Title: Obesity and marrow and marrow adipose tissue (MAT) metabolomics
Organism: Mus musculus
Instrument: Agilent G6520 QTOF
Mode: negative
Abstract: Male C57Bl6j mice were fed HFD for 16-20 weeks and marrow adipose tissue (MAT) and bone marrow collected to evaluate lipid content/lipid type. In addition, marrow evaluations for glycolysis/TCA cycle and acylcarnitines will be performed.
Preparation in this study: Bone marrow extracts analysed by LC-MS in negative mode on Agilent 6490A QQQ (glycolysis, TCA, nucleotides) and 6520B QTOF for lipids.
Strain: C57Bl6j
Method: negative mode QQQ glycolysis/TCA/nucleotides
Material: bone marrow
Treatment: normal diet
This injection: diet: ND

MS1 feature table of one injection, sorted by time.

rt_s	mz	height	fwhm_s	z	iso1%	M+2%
203	170.012	3.8e3	61	-	-	-
203	206.984	3.7e3	66	-	-	-
203	267.207	2.1e3	17	-	-	-
203	378.238	1.1e3	43	-	-	-
204	219.141	2.4e3	22	-	-	-
204	329.178	2.1e3	6	-	-	-
204	309.276	1.3e3	7	-	-	-
205	315.252	2.9e3	18	-	-	-
205	371.198	2.0e3	28	-	-	-
205	820.539	1.8e3	14	-	-	-
205	400.099	1.5e3	46	-	-	-
206	854.502	3.6e3	14	1	47	-
206	369.189	1.8e3	12	-	-	-
207	339.026	4.8e3	52	1	21	19
207	723.242	3.6e3	49	-	-	-
207	128.069	2.7e3	50	-	-	-
207	313.234	1.9e3	28	-	-	-
207	373.201	1.5e3	27	-	-	-
207	365.271	1.5e3	12	-	-	-
207	443.161	1.4e3	29	-	-	-
207	560.276	1.4e3	46	1	51	-
208	315.196	2.8e3	13	-	-	-
208	349.204	1.8e3	45	-	-	-
208	213.150	1.4e3	7	-	-	-
208	236.107	1.1e3	10	-	-	-
209	796.548	3.3e3	16	1	51	-
209	915.352	2.4e3	44	1	47	-
209	239.166	1.6e3	17	-	-	-
210	830.502	3.4e3	15	1	57	-
210	794.537	1.7e3	16	1	51	-
211	792.525	1.2e3	12	1	48	-
212	450.210	3.7e3	32	-	-	-
212	307.265	1.3e3	18	-	-	-
213	647.325	1.3e3	29	-	-	-
214	770.538	1.8e3	17	1	48	-
214	369.194	1.3e3	15	-	-	-
214	167.108	1.2e3	27	-	-	-
215	772.547	3.6e3	16	1	56	59
215	768.524	2.1e3	17	-	-	-
215	169.123	2.0e3	35	-	-	-
215	392.762	1.4e3	12	-	-	-
216	187.133	2.5e3	11	-	-	-
216	645.309	2.0e3	24	-	-	-
216	213.153	1.9e3	15	-	-	-
216	343.226	1.7e3	22	-	-	-
216	309.196	1.3e3	9	-	-	-
217	273.137	1.7e3	21	-	-	-
217	747.538	1.6e3	19	-	-	-
218	583.329	4.4e3	28	-	-	-
218	744.523	3.0e3	17	1	51	-
218	383.244	1.3e3	7	-	-	-
220	392.218	2.3e3	26	-	-	-
221	746.535	3.2e3	17	-	-	-
221	643.294	2.3e3	26	-	-	-
221	780.489	1.4e3	16	-	-	-
221	617.281	1.2e3	25	-	-	-
222	558.314	1.2e3	40	-	-	-
223	311.222	4.1e3	6	-	-	-
223	315.196	3.3e3	11	-	-	-
223	315.249	2.0e3	13	-	-	-
223	627.190	1.5e3	49	-	-	-
223	602.333	1.4e3	31	-	-	-
223	421.220	1.3e3	8	-	-	-
223	383.246	1.1e3	7	-	-	-
223	339.246	1.1e3	14	-	-	-
223	103.056	1.1e3	31	-	-	-
223	718.507	1.1e3	17	-	-	-
224	379.251	3.6e3	25	1	28	-
224	325.185	2.8e3	23	-	-	-
224	233.120	1.9e3	13	-	-	-
224	218.051	1.7e3	26	-	-	-
224	381.263	1.7e3	14	-	-	-
224	317.213	1.0e3	28	-	-	-
225	640.406	1.7e3	23	-	-	-
226	557.313	2.9e3	26	-	-	-
226	734.502	2.4e3	17	1	41	-
226	623.322	1.7e3	28	-	-	-
226	848.372	1.5e3	40	1	60	-
226	139.035	1.4e3	44	-	-	-
226	216.054	1.1e3	10	-	-	-
226	663.321	1.1e3	30	-	-	-
226	316.196	1.1e3	12	-	-	-
227	451.203	1.6e3	8	-	-	-
227	257.240	1.3e3	45	-	-	-
228	353.235	4.8e3	43	-	-	-
228	732.488	3.3e3	17	1	49	-
228	177.093	1.4e3	32	-	-	-
228	99.010	1.4e3	54	-	-	-
228	277.054	1.4e3	27	-	-	-
228	373.190	1.2e3	31	-	-	-
229	847.369	3.2e3	46	-	-	-
229	171.102	2.5e3	40	-	-	-
229	488.182	1.4e3	17	-	-	-
229	374.209	1.1e3	6	-	-	-
230	654.256	4.8e3	46	-	-	-
230	486.188	2.8e3	31	-	-	-
230	243.058	2.6e3	7	-	-	-
230	421.211	1.2e3	7	-	-	-
231	249.035	2.0e3	20	-	-	-
231	220.070	1.9e3	65	-	-	-
231	354.238	1.1e3	13	-	-	-
232	460.175	3.7e3	55	-	-	-
232	329.228	2.1e3	8	-	-	-
232	487.259	1.9e3	37	1	41	-
232	187.120	1.7e3	15	-	-	-
232	453.113	1.6e3	22	-	-	-
232	124.010	1.0e3	63	-	-	-
233	117.076	5.1e3	55	-	-	-
233	277.160	3.4e3	14	-	-	-
233	399.104	2.7e3	30	-	-	-
233	656.254	2.6e3	38	-	-	-
233	206.050	2.0e3	31	-	-	-
233	394.232	1.2e3	17	-	-	-
234	425.167	5.0e3	45	-	-	-
234	243.174	2.7e3	12	-	-	-
234	303.143	1.7e3	22	-	-	-
235	450.098	3.0e3	47	-	-	-
235	655.260	2.1e3	33	-	-	-
235	618.281	2.0e3	37	-	-	-
235	714.277	1.9e3	55	-	-	-
236	171.007	4.5e3	84	-	-	-
236	355.244	1.6e3	9	-	-	-
236	487.267	1.5e3	9	-	-	-
236	243.120	1.3e3	14	-	-	-
236	275.158	1.1e3	10	-	-	-
236	440.190	1.0e3	13	-	-	-
237	427.166	2.3e3	44	-	-	-
237	452.106	2.1e3	38	-	-	-
237	267.061	2.0e3	63	-	-	-
237	750.255	1.8e3	34	1	44	-
237	145.087	1.5e3	17	-	-	-
237	420.098	1.2e3	20	-	-	-
238	393.230	4.1e3	37	-	-	-
238	263.141	1.7e3	39	-	-	-
238	159.103	1.2e3	14	-	-	-
239	220.121	3.7e3	54	-	-	-
239	149.048	3.2e3	37	-	-	-
239	485.310	2.6e3	43	-	-	-
239	588.098	2.0e3	38	-	-	-
239	374.195	1.5e3	20	-	-	-
239	129.092	1.4e3	21	-	-	-
239	169.124	1.3e3	11	-	-	-
239	259.125	1.1e3	14	-	-	-
239	215.165	1.1e3	5	-	-	-
240	88.041	3.7e3	30	-	-	-
240	586.098	3.2e3	34	-	-	-
240	279.080	2.1e3	33	-	-	-
240	395.244	1.4e3	30	-	-	-
240	87.010	1.1e3	18	-	-	-
241	383.245	2.8e3	14	-	-	-
241	185.084	1.8e3	7	-	-	-
241	521.167	1.7e3	20	-	-	-
241	486.169	1.4e3	6	-	-	-
241	379.101	1.2e3	22	-	-	-
241	411.109	1.2e3	6	-	-	-
241	288.045	1.2e3	15	-	-	-
241	148.154	1.0e3	36	-	-	-
242	115.061	5.0e3	21	-	-	-
242	286.042	3.6e3	39	-	-	-
242	229.156	3.1e3	37	-	-	-
242	150.042	2.7e3	37	-	-	-
242	201.118	1.5e3	9	-	-	-
242	228.965	1.4e3	27	-	-	-
242	149.988	1.3e3	27	-	-	-
242	481.153	1.1e3	49	-	-	-
243	239.081	4.1e3	80	-	-	-
243	511.179	1.4e3	27	-	-	-
243	419.219	1.1e3	35	-	-	-
244	182.978	2.2e3	49	-	-	-
244	515.130	1.9e3	9	-	-	-
244	406.203	1.8e3	41	-	-	-
244	426.162	1.5e3	12	-	-	-
244	261.056	1.5e3	16	-	-	-
245	418.117	1.6e3	31	-	-	-
245	466.187	1.6e3	27	-	-	-
245	184.975	1.1e3	38	-	-	-
247	318.092	2.2e3	23	-	-	-
247	228.217	1.2e3	8	-	-	-
247	399.110	1.1e3	7	-	-	-
248	407.209	1.6e3	55	-	-	-
248	311.158	1.2e3	20	-	-	-
249	196.076	4.8e3	43	-	-	-
249	227.140	3.2e3	25	-	-	-
249	445.223	1.3e3	28	-	-	-
250	327.230	1.8e3	35	-	-	-
250	198.077	1.5e3	35	-	-	-
250	315.187	1.4e3	20	-	-	-
250	259.127	1.1e3	9	-	-	-
251	367.213	1.6e3	31	-	-	-
251	217.107	1.5e3	10	-	-	-
251	388.194	1.5e3	10	-	-	-
251	543.147	1.3e3	28	-	-	-
252	277.152	2.8e3	20	1	25	-
252	243.174	2.2e3	8	-	-	-
252	187.110	1.4e3	4	-	-	-
252	365.203	1.1e3	33	-	-	-
253	256.096	1.7e3	51	-	-	-
253	414.266	1.2e3	24	-	-	-
253	541.079	1.0e3	24	-	-	-
254	355.238	1.6e3	39	-	-	-
255	390.179	2.8e3	15	-	-	-
255	405.205	1.7e3	12	-	-	-
255	812.974	1.7e3	15	2	76	-
255	176.045	1.4e3	78	-	-	-
256	369.230	4.9e3	32	1	26	-
256	173.095	2.9e3	54	-	-	-
256	242.176	2.5e3	15	-	-	-
256	423.100	2.2e3	29	-	-	-
256	360.168	1.9e3	15	-	-	-
256	540.340	1.4e3	27	-	-	-
257	255.051	1.9e3	20	-	-	-
257	403.199	1.3e3	41	-	-	-
257	285.109	1.1e3	15	-	-	-
258	318.081	2.1e3	15	-	-	-
258	326.210	1.6e3	34	-	-	-
258	245.108	1.3e3	21	-	-	-
259	223.078	4.2e3	20	1	12	-
259	405.210	1.7e3	6	-	-	-
260	694.416	1.7e3	38	1	42	-
260	371.234	1.4e3	28	-	-	-
260	261.127	1.4e3	16	-	-	-
260	215.140	1.2e3	12	-	-	-
261	115.067	4.3e3	13	-	-	-
261	405.207	1.6e3	30	-	-	-
261	274.177	1.3e3	22	-	-	-
261	379.095	1.3e3	12	-	-	-
262	207.071	4.0e3	154	-	-	-
262	192.991	1.8e3	23	-	-	-
262	397.249	1.4e3	29	-	-	-
262	465.187	1.3e3	7	-	-	-
262	198.074	1.1e3	8	-	-	-
263	465.192	1.2e3	24	-	-	-
263	171.136	1.2e3	17	-	-	-
263	409.216	1.2e3	20	-	-	-
263	542.328	1.1e3	40	-	-	-
264	461.219	2.0e3	17	1	32	-
264	92.929	1.6e3	32	-	-	-
264	932.502	1.5e3	15	2	68	-
264	94.926	1.1e3	36	-	-	-
264	487.266	1.0e3	7	-	-	-
265	377.089	3.2e3	50	1	23	50
265	317.127	1.2e3	11	-	-	-
267	473.260	1.2e3	29	-	-	-
267	693.330	1.2e3	14	-	-	-
267	215.137	1.0e3	13	-	-	-
268	265.123	1.3e3	15	-	-	-
268	487.271	1.3e3	6	-	-	-
269	599.339	3.1e3	18	1	47	-
269	112.052	2.6e3	152	-	-	-
269	357.216	1.3e3	15	-	-	-
270	733.376	1.1e3	40	-	-	-
271	241.119	1.8e3	14	-	-	-
271	277.146	1.7e3	26	-	-	-
272	757.919	1.9e3	15	2	77	-
272	524.183	1.2e3	17	-	-	-
273	173.009	2.8e3	54	-	-	-
273	274.175	1.4e3	5	-	-	-
273	131.063	1.1e3	17	-	-	-
274	496.165	1.7e3	22	-	-	-
276	235.113	1.1e3	8	-	-	-
276	326.036	1.0e3	19	-	-	-
277	447.197	3.0e3	16	1	33	-
277	518.147	1.6e3	19	-	-	-
277	427.252	1.3e3	24	-	-	-
278	437.079	1.8e3	49	-	-	-
278	341.010	1.6e3	16	-	-	-
279	259.130	1.2e3	7	-	-	-
281	249.033	2.8e3	39	-	-	-
282	327.031	2.3e3	18	-	-	-
282	232.927	1.6e3	15	-	-	-
282	395.108	1.1e3	16	-	-	-
283	208.936	2.2e3	32	-	-	-
283	221.093	2.1e3	31	-	-	-
283	172.959	1.8e3	62	-	-	-
283	196.030	1.6e3	18	-	-	-
283	235.109	1.3e3	42	-	-	-
283	210.933	1.3e3	36	-	-	-
283	261.063	1.2e3	16	-	-	-
283	471.114	1.2e3	41	-	-	-
284	304.056	2.6e3	24	-	-	-
284	265.124	1.3e3	16	-	-	-
284	319.144	1.2e3	15	-	-	-
285	178.019	4.3e3	21	-	-	-
285	229.155	1.7e3	24	-	-	-
285	286.917	1.4e3	18	-	-	-
285	255.050	1.2e3	14	-	-	-
286	238.027	2.5e3	13	-	-	-
286	231.136	2.0e3	16	-	-	-
286	403.194	1.3e3	8	-	-	-
286	343.207	1.1e3	28	-	-	-
287	187.109	2.4e3	29	-	-	-
287	139.985	1.5e3	27	-	-	-
287	182.068	1.4e3	22	-	-	-
288	470.108	3.9e3	42	-	-	-
288	201.128	2.3e3	44	-	-	-
288	163.041	1.8e3	27	-	-	-
288	437.076	1.6e3	19	-	-	-
289	406.203	1.4e3	8	-	-	-
289	119.039	1.1e3	6	-	-	-
290	183.965	2.6e3	10	-	-	-
290	414.071	2.2e3	11	1	25	-
290	381.113	2.0e3	12	-	-	-
292	354.108	1.5e3	14	-	-	-
292	285.110	1.2e3	22	-	-	-
293	565.002	1.3e3	8	-	-	-
293	433.977	1.1e3	9	-	-	-
294	352.124	3.9e3	15	-	-	-
294	410.132	2.4e3	14	1	19	-
295	558.992	2.3e3	10	-	-	-
296	261.133	1.4e3	19	-	-	-
297	393.094	1.4e3	24	-	-	-
298	288.977	1.4e3	17	-	-	-
300	235.041	1.1e3	16	-	-	-
301	537.010	4.4e3	27	1	16	35
301	787.039	1.6e3	26	-	-	-
306	106.981	1.9e3	74	-	-	-
306	125.110	1.2e3	11	-	-	-
306	669.207	1.1e3	12	-	-	-
308	376.036	1.8e3	28	-	-	-
309	329.234	1.1e3	6	-	-	-
310	1124.635	2.3e3	19	2	179	-
311	1186.641	3.9e3	19	2	72	-
311	1124.131	3.7e3	19	1	111	64
311	1061.624	2.5e3	18	2	74	-
311	878.095	1.1e3	21	-	-	-
314	877.098	1.6e3	24	-	-	-
314	1197.631	2.5e3	24	1	116	-
315	1135.621	1.1e3	21	1	89	49
316	503.048	1.9e3	28	-	-	-
316	375.042	1.2e3	29	-	-	-
317	119.050	1.9e3	15	-	-	-
317	1198.134	1.6e3	19	2	178	-
319	127.009	2.8e3	66	-	-	-
319	1135.123	1.8e3	19	1	103	-
319	898.080	1.7e3	29	-	-	-
319	329.237	1.1e3	35	-	-	-
320	897.084	1.1e3	27	-	-	-
321	79.958	3.6e3	78	-	-	-
324	896.082	4.1e3	26	-	-	-
324	838.400	3.6e3	33	1	50	-
324	655.345	1.4e3	31	1	35	-
325	558.993	1.8e3	27	-	-	-
326	398.018	2.0e3	32	-	-	-
327	327.065	1.4e3	14	-	-	-
328	796.048	1.6e3	28	-	-	-
328	525.031	1.5e3	33	-	-	-
328	920.060	1.2e3	25	-	-	-
331	670.030	1.6e3	32	-	-	-
331	228.055	1.3e3	43	-	-	-
332	327.066	1.7e3	13	-	-	-
332	797.043	1.2e3	29	-	-	-
333	918.062	2.7e3	29	1	29	-
333	397.023	1.2e3	34	-	-	-
334	546.016	2.4e3	37	-	-	-
334	940.045	2.2e3	25	1	24	41
334	119.046	1.6e3	29	-	-	-
334	692.012	1.6e3	35	-	-	-
336	816.032	4.5e3	29	-	-	-
336	580.973	1.4e3	30	-	-	-
336	1087.043	1.2e3	23	-	-	-
337	547.013	1.7e3	32	-	-	-
337	964.025	1.1e3	24	-	-	-
340	962.027	2.6e3	27	1	30	-
342	1109.023	1.5e3	24	1	36	-
342	145.991	1.1e3	51	-	-	-
343	164.000	4.1e3	52	-	-	-
343	624.061	1.1e3	6	-	-	-
344	985.009	1.1e3	25	-	-	-
345	310.998	2.8e3	44	-	-	-
345	567.998	2.6e3	35	-	-	-
345	1131.005	1.6e3	29	-	-	-
345	715.990	1.5e3	35	-	-	-
345	1133.000	1.1e3	25	-	-	-
349	221.023	1.7e3	38	-	-	-
349	353.008	1.3e3	17	-	-	-
349	841.006	1.2e3	29	-	-	-
349	691.017	1.1e3	13	-	-	-
349	273.147	1.0e3	23	-	-	-
350	984.008	3.8e3	29	-	-	-
350	292.988	2.4e3	44	-	-	-
350	714.995	2.1e3	30	-	-	-
351	1007.988	3.6e3	30	-	-	-
351	568.994	2.0e3	36	-	-	-
351	986.007	1.6e3	27	-	-	-
352	376.970	1.7e3	41	-	-	-
353	236.025	1.1e3	8	-	-	-
354	920.947	1.4e3	28	-	-	-
354	313.013	1.3e3	48	-	-	-
354	439.057	1.0e3	40	-	-	-
355	1063.949	2.8e3	31	1	36	77
356	457.995	2.7e3	35	-	-	-
356	1152.987	2.6e3	25	1	34	46
356	770.958	2.6e3	35	-	-	-
356	275.002	1.6e3	38	-	-	-
356	287.933	1.6e3	47	-	-	-
357	918.949	5.0e3	30	-	-	-
357	623.960	3.3e3	32	-	-	-
357	119.047	1.6e3	14	-	-	-
357	517.950	1.4e3	31	-	-	-
357	604.992	1.3e3	25	-	-	-
